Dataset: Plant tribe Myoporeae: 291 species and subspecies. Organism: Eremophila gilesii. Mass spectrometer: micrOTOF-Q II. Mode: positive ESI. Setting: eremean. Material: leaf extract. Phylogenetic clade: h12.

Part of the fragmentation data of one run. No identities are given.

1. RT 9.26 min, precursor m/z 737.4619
mz,intensity
165.120,1
201.167,1
207.124,1
213.150,1
253.172,1
259.164,1
259.277,1
261.183,1
283.199,2
301.210,10
302.217,3
307.224,2
307.281,1
319.224,18
320.235,3
321.223,2
335.219,4
335.307,1
337.239,24
338.236,4
339.255,2
347.221,11
348.218,2
349.224,2
353.235,10
354.239,6
355.246,100
356.247,23
357.249,4
365.235,6
366.244,2
371.230,2
383.243,2

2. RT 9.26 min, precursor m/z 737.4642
mz,intensity
261.179,1
273.215,2
283.209,1
301.211,7
301.290,1
302.216,3
303.233,1
319.227,16
320.236,3
321.241,2
335.217,3
336.221,1
337.236,17
338.238,6
339.202,1
339.277,1
340.293,1
347.222,7
348.221,2
349.208,3
353.232,13
354.232,6
355.248,100
356.254,20
357.248,4
365.231,5
366.232,1
366.288,1
371.240,2
429.492,1
483.738,1
596.490,1

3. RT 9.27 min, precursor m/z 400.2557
mz,intensity
93.068,26
95.090,13
99.079,17
107.085,28
111.081,13
121.102,10
123.117,21
133.105,11
135.113,35
136.116,10
145.098,12
147.114,11
151.114,12
159.118,14
161.125,11
169.098,9
173.131,28
175.110,10
193.115,11
221.113,9
241.193,22
261.218,9
269.189,39
279.166,9
287.198,56
297.187,36
298.182,14
301.217,17
302.221,9
305.209,10
313.174,9
315.196,63
329.212,28
330.216,9
347.220,100
348.223,17

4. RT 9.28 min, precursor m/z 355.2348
mz,intensity
67.053,29
69.069,18
81.069,47
83.084,19
91.054,22
93.070,52
95.085,82
97.066,19
105.070,32
107.086,100
109.100,65
119.085,58
121.101,74
123.080,20
123.118,42
131.085,31
133.101,62
135.115,63
145.101,37
147.118,57
149.132,32
157.100,27
159.118,41
161.131,34
163.149,28
165.089,23
171.115,24
173.132,29
175.148,33
177.129,18
185.133,20
199.147,27
223.138,18
255.208,19
301.216,37
319.230,20

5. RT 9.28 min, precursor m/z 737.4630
mz,intensity
163.072,1
199.104,1
207.067,1
273.237,3
289.236,2
301.218,8
303.251,1
315.249,1
318.222,1
319.227,24
320.224,6
321.255,1
335.219,4
336.223,2
337.239,22
338.249,3
339.247,3
340.245,2
347.218,14
348.223,2
351.224,2
353.232,36
354.230,10
355.248,100
356.250,28
357.258,5
365.230,8
366.241,2

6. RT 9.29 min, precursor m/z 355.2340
mz,intensity
69.069,27
81.070,63
91.054,20
93.070,53
95.086,80
97.099,27
105.070,56
107.085,100
109.101,58
111.080,19
119.086,79
121.101,72
123.118,38
131.086,32
133.101,77
135.117,34
137.096,23
145.101,43
147.116,57
149.097,24
149.131,36
157.102,25
159.117,38
161.131,40
163.149,24
165.091,21
173.133,29
175.150,28
185.132,19
199.148,27
211.147,19
213.163,19
245.153,19
255.207,24
301.214,45
319.224,23

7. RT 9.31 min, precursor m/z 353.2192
mz,intensity
69.069,24
81.069,74
91.053,26
93.071,60
95.085,93
105.069,54
107.086,95
109.101,70
119.086,100
121.102,88
123.082,25
123.115,59
131.085,43
133.101,88
135.116,53
137.095,28
143.084,32
145.102,55
147.116,73
149.095,27
149.131,43
157.100,29
159.117,45
161.132,59
163.147,29
171.117,27
173.132,42
175.150,31
185.130,30
187.148,26
199.149,25
211.147,27
213.162,27
289.217,23
299.199,27
301.217,33

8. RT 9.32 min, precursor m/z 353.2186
mz,intensity
79.054,42
81.069,64
91.054,38
93.070,84
95.086,90
105.072,46
107.086,90
109.100,95
117.068,24
119.086,100
121.101,86
123.079,41
123.116,42
131.087,43
133.101,100
135.077,26
135.117,65
137.094,48
145.100,58
147.082,40
147.117,70
149.132,35
157.100,33
159.116,71
161.132,71
163.152,26
165.089,25
169.103,25
171.117,43
173.134,41
175.145,29
199.147,27
211.146,32
253.196,26
299.200,31
317.213,36

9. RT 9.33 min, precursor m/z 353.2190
mz,intensity
79.054,30
81.070,80
83.087,25
91.055,40
93.070,67
95.085,78
105.069,53
107.085,100
109.100,73
119.086,96
121.102,95
123.116,47
131.085,42
133.101,84
135.077,32
135.115,56
137.095,46
145.102,43
147.081,30
147.117,65
149.097,26
149.132,32
157.100,28
159.116,47
161.131,49
163.148,23
165.091,28
171.117,28
173.131,56
175.146,33
185.133,33
187.151,23
213.165,28
253.195,26
299.202,31
301.214,41

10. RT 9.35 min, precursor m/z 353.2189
mz,intensity
69.070,24
81.069,84
93.070,69
95.086,76
97.067,23
105.068,58
107.086,80
109.100,81
117.066,26
119.085,100
121.099,92
123.083,36
123.116,66
131.084,42
133.099,80
135.082,30
135.115,60
137.097,41
145.099,45
147.085,23
147.115,59
149.133,33
159.115,48
161.132,47
163.146,28
165.092,28
171.119,24
173.131,46
187.149,29
197.130,34
199.144,27
211.144,27
299.197,37
301.216,30
317.211,35
321.248,24

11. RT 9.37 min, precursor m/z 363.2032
mz,intensity
81.070,75
91.055,40
93.070,100
95.086,48
99.079,57
105.069,32
107.086,56
109.100,42
119.085,44
121.063,39
121.103,51
123.116,34
131.087,43
133.099,51
135.117,69
137.096,38
143.087,31
145.099,57
147.117,60
151.076,38
157.099,41
159.115,45
163.112,32
169.100,32
173.101,45
175.111,51
183.118,42
185.127,39
197.131,31
211.109,36
215.103,37
239.176,59
267.173,55
285.185,87
295.170,40
313.174,64

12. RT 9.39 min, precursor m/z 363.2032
mz,intensity
81.069,100
91.055,35
93.069,78
95.085,37
99.079,42
105.068,43
107.085,79
109.099,59
119.087,47
121.100,65
133.100,54
135.115,73
137.096,48
145.101,68
147.080,65
147.115,48
149.093,31
151.074,32
159.081,43
159.114,39
161.130,36
163.074,30
169.100,30
173.099,38
175.112,59
183.116,59
185.132,45
187.108,38
197.128,34
211.112,30
215.105,32
239.176,46
267.173,68
285.182,75
295.169,48
313.178,60

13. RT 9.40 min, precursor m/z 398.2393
mz,intensity
81.069,19
93.069,29
95.084,14
107.085,33
109.102,16
119.086,11
121.101,17
123.116,62
133.102,22
135.116,41
147.117,19
149.097,17
151.110,30
159.116,12
163.073,13
165.094,11
169.119,17
179.069,15
193.085,20
217.120,17
225.131,12
239.181,28
267.178,32
268.171,12
269.191,20
271.133,13
285.184,62
287.201,29
295.167,48
296.168,16
303.194,16
313.182,100
314.183,23
327.190,28
331.190,22
345.210,32

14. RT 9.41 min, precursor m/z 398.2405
mz,intensity
93.070,18
99.080,20
107.086,42
109.101,22
111.081,12
119.086,12
123.116,48
133.101,15
135.117,30
145.105,15
149.130,12
151.071,15
151.110,21
161.089,13
161.130,17
169.120,12
197.129,13
205.121,12
229.124,12
239.180,28
243.131,15
267.171,31
268.180,14
269.191,25
271.131,13
285.184,80
287.202,40
295.173,31
296.179,15
299.201,15
303.195,14
313.177,100
314.188,19
327.189,25
331.194,22
345.207,28

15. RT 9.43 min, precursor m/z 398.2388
mz,intensity
81.068,16
93.072,18
95.086,15
99.079,26
107.085,60
121.098,19
123.117,68
124.117,15
133.101,14
135.118,22
137.092,18
145.102,19
147.110,19
151.079,15
151.114,24
169.124,24
175.111,21
177.129,18
211.116,15
215.108,16
229.124,24
239.183,26
257.192,16
267.178,47
269.188,26
271.138,19
285.182,78
286.187,17
287.204,25
295.172,38
303.199,20
313.180,100
314.184,20
327.194,29
331.187,21
345.203,39

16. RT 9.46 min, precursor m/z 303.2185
mz,intensity
95.083,9
95.113,5
105.069,6
107.097,5
119.086,5
121.099,8
131.086,5
135.113,8
143.080,9
151.110,7
168.005,14
171.119,7
176.164,6
177.096,6
186.825,5
189.179,5
227.167,6
229.243,6
243.181,5
286.048,100
287.052,79
288.052,11
301.071,32

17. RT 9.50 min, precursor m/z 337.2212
mz,intensity
67.054,28
69.033,17
69.069,37
81.069,58
83.084,45
91.054,17
93.070,46
95.049,18
95.086,100
97.064,16
97.103,14
105.070,32
107.085,80
109.101,87
119.084,37
121.065,12
121.101,63
123.079,17
123.115,63
133.102,28
135.116,24
137.097,27
137.127,14
145.100,32
147.115,29
149.131,28
151.109,12
159.118,19
161.130,36
163.149,19
165.090,25
173.128,18
223.132,16
241.141,16
303.238,24
321.245,19

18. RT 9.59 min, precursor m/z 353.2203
mz,intensity
79.053,23
81.069,73
83.085,20
91.054,37
93.070,72
95.085,88
105.067,52
107.085,100
109.066,20
109.101,76
119.086,46
121.101,79
123.079,26
123.117,49
131.086,23
133.101,79
135.081,22
135.116,49
137.095,26
145.101,28
147.118,54
149.133,28
151.075,24
153.091,38
157.102,21
159.117,41
161.134,37
165.125,33
173.129,42
183.117,23
185.131,22
187.145,21
199.149,28
253.196,25
299.203,29
317.207,27

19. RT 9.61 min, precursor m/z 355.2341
mz,intensity
79.054,20
81.069,66
91.053,35
93.072,55
95.085,65
97.064,28
105.070,36
107.086,100
109.100,67
111.081,20
119.086,50
121.100,63
123.078,23
123.116,36
131.085,32
133.102,66
135.079,23
135.116,46
143.085,23
145.100,37
147.117,58
149.098,23
149.131,40
151.114,23
159.117,34
161.133,42
163.113,20
163.146,27
165.092,28
171.113,21
173.131,30
175.145,27
185.131,24
199.149,24
255.214,23
301.217,31

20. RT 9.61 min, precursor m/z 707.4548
mz,intensity
273.227,1
301.219,5
302.212,1
317.210,1
319.224,11
320.219,2
335.220,6
336.222,2
337.237,6
338.237,2
353.229,23
354.236,7
355.248,100
356.250,13
357.251,2
605.266,1

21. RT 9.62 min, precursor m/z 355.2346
mz,intensity
69.069,28
79.054,21
81.070,51
83.086,24
93.070,63
95.086,95
97.064,24
97.099,21
105.071,32
107.085,100
109.101,84
111.079,24
119.086,49
121.101,94
123.081,23
123.117,47
131.084,38
133.100,65
135.116,47
137.096,23
145.101,38
147.117,64
149.132,56
157.102,23
159.118,34
161.134,36
163.146,33
165.090,28
173.132,44
175.146,29
185.132,25
187.147,20
199.147,27
255.212,20
283.204,22
301.215,41

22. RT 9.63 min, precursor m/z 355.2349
mz,intensity
69.069,28
79.054,29
81.070,59
83.085,20
93.070,62
95.085,100
97.065,20
97.101,20
105.069,44
107.085,84
109.101,79
111.080,28
119.085,68
121.101,74
123.080,26
123.117,54
131.086,32
133.102,66
135.117,47
137.095,23
145.100,38
147.116,55
149.131,53
157.101,22
159.118,38
161.131,37
163.147,33
165.092,24
171.117,20
173.132,41
175.150,34
185.133,25
199.148,27
211.146,20
301.216,37
319.227,25

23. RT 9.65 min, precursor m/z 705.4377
mz,intensity
301.218,4
317.211,3
318.214,1
319.227,9
335.221,18
336.221,4
337.236,6
353.232,59
354.234,10
355.247,100
356.251,9

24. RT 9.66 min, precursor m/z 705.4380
mz,intensity
123.117,1
301.216,5
317.210,3
319.229,9
320.227,1
335.221,21
336.226,4
337.236,5
353.232,66
354.235,13
355.247,100
356.251,9

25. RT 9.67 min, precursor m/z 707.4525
mz,intensity
301.215,3
317.209,1
319.226,8
320.228,2
335.221,7
336.222,3
337.235,5
353.232,26
354.235,7
355.247,100
356.250,16
357.259,1

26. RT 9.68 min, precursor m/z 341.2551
mz,intensity
67.054,32
69.068,40
79.054,37
81.069,96
83.087,27
91.054,31
93.070,70
95.086,97
96.088,13
97.063,17
97.101,35
105.069,54
107.085,83
109.101,100
119.085,56
121.100,67
123.116,61
131.084,19
133.100,45
135.117,75
137.099,25
137.132,28
145.102,25
147.115,40
149.130,42
157.103,14
159.117,35
161.133,37
163.148,20
165.125,16
171.113,18
175.146,21
185.133,15
199.145,13
201.161,17
287.232,15

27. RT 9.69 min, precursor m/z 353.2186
mz,intensity
69.070,35
81.070,59
83.085,31
93.070,72
95.085,76
97.065,21
105.070,38
107.085,91
109.101,100
119.085,55
121.101,79
123.081,24
123.117,84
131.085,30
133.100,62
135.116,50
145.101,44
147.117,49
149.131,41
157.101,23
159.117,37
161.131,42
163.147,34
165.091,23
171.118,20
173.133,46
175.147,26
185.131,27
187.146,22
197.133,24
199.148,22
231.138,25
253.193,19
299.200,28
301.214,28
317.209,29

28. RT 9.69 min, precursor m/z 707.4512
mz,intensity
301.217,4
302.217,1
317.209,2
319.226,9
320.228,2
335.220,10
336.224,4
337.237,6
353.231,35
354.236,11
355.247,100
356.251,17
357.252,1

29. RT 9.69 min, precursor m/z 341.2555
mz,intensity
67.054,22
69.069,39
79.053,29
81.069,93
83.085,24
91.055,26
93.070,63
95.085,88
97.068,13
97.103,22
105.070,48
107.086,100
109.101,96
110.104,12
119.085,48
121.102,76
123.116,49
131.084,15
133.101,49
135.115,51
137.129,15
145.099,28
147.119,41
149.130,34
151.112,18
157.103,12
159.117,26
161.131,27
163.144,14
173.134,16
175.150,24
185.131,12
187.146,17
199.147,10
213.162,12
287.231,10

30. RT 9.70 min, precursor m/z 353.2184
mz,intensity
69.069,41
81.070,72
83.084,33
93.070,82
95.086,94
105.069,43
107.085,93
109.101,87
119.085,62
121.101,78
123.081,28
123.116,100
131.084,33
133.101,68
135.116,60
145.100,52
147.117,58
149.096,27
149.131,40
159.117,48
161.132,41
163.147,39
165.091,25
171.116,26
173.131,48
175.146,37
183.116,25
185.133,25
187.148,23
197.133,29
199.147,24
211.148,24
253.194,28
299.200,38
301.214,29
317.211,47

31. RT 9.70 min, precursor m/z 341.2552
mz,intensity
67.054,25
69.070,33
79.054,19
81.069,72
83.049,10
83.085,15
91.054,29
93.070,58
95.085,100
97.065,11
97.103,19
105.069,39
107.086,70
109.101,63
110.104,13
111.079,11
119.086,44
121.101,76
123.118,41
131.087,19
133.101,44
135.117,56
137.096,17
137.129,15
143.082,11
145.102,26
147.116,44
148.117,11
149.133,33
157.101,14
159.115,18
161.134,26
163.148,23
171.114,11
173.131,12
175.146,11

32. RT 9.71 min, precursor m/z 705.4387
mz,intensity
123.114,1
299.199,1
301.213,3
317.211,4
319.226,6
333.204,1
335.220,32
336.226,6
337.235,4
353.232,100
354.234,22
355.247,57
356.253,6

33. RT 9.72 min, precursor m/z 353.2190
mz,intensity
69.069,57
81.069,73
83.085,31
93.070,69
95.085,80
105.069,46
107.086,100
109.101,96
119.085,63
121.064,22
121.102,64
123.079,36
123.117,98
131.085,36
133.102,52
135.116,46
145.100,46
147.116,55
149.133,39
159.117,42
161.132,41
163.148,28
171.116,33
173.133,53
175.148,26
185.132,31
193.087,23
197.131,33
201.128,22
211.148,25
215.144,22
231.137,35
253.193,27
271.206,29
299.202,42
317.209,35

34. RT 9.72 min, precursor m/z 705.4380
mz,intensity
299.197,2
301.219,2
317.212,5
319.226,4
335.221,26
336.224,6
337.236,3
353.232,100
354.236,21
355.248,39
356.249,3

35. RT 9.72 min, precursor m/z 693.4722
mz,intensity
95.085,1
109.101,1
159.118,1
239.163,1
267.194,1
269.225,3
287.237,5
288.239,2
293.251,2
305.250,16
306.250,3
319.226,2
321.245,2
323.260,10
324.261,3
335.218,1
339.250,6
340.256,3
341.268,100
342.271,20
343.272,2
353.230,6
354.234,2
355.244,17
356.254,1

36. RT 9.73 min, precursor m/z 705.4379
mz,intensity
299.201,1
301.214,1
317.213,4
319.226,2
335.221,26
336.223,6
337.234,2
353.233,100
354.237,20
355.247,26
356.248,2

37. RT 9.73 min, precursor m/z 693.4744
mz,intensity
123.121,1
229.198,1
259.250,1
265.213,1
267.196,2
269.225,3
287.238,6
288.241,2
293.249,3
303.224,1
305.249,17
306.245,3
306.302,1
319.225,2
321.244,1
323.260,12
324.258,4
335.213,2
337.235,1
339.249,5
340.251,2
341.269,100
341.410,1
342.272,21
343.270,2
353.233,6
354.239,2
355.245,12
356.250,2

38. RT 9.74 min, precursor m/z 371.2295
mz,intensity
79.054,25
81.070,100
83.086,25
91.054,29
93.069,57
95.085,90
105.068,43
107.085,79
109.101,40
119.085,48
121.101,69
123.117,62
131.085,36
133.100,56
135.079,64
135.114,33
137.133,90
141.128,28
145.101,25
147.114,40
153.093,36
159.114,40
161.130,35
163.075,73
163.145,28
165.123,25
173.132,44
175.145,24
181.084,34
185.134,28
195.102,53
271.203,28
299.196,45
301.213,29
317.210,73
335.222,44

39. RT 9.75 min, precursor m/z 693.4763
mz,intensity
93.065,1
107.084,1
109.098,1
121.101,2
123.120,2
131.087,1
135.113,1
147.116,1
149.135,1
239.158,1
265.221,2
267.193,2
267.220,2
269.231,2
287.236,6
288.241,1
293.249,1
303.230,2
305.249,16
306.252,4
307.256,2
321.243,2
322.233,1
323.257,14
324.256,4
335.222,2
337.232,2
339.253,4
340.258,2
341.269,100
342.275,25
343.283,1
353.232,6
354.236,2
355.245,11

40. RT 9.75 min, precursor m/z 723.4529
mz,intensity
107.085,2
109.109,2
123.118,2
137.132,4
141.129,2
163.080,2
165.132,1
179.106,2
181.087,3
183.142,3
195.116,2
199.096,2
277.208,2
299.202,3
300.212,1
301.211,2
317.208,8
317.261,2
319.228,3
335.219,20
336.222,3
337.233,11
338.240,4
339.266,3
341.268,2
342.268,1
351.214,2
353.230,100
354.234,21
355.245,21
356.244,4
370.246,2
371.243,71
371.391,2
372.246,18
373.252,3
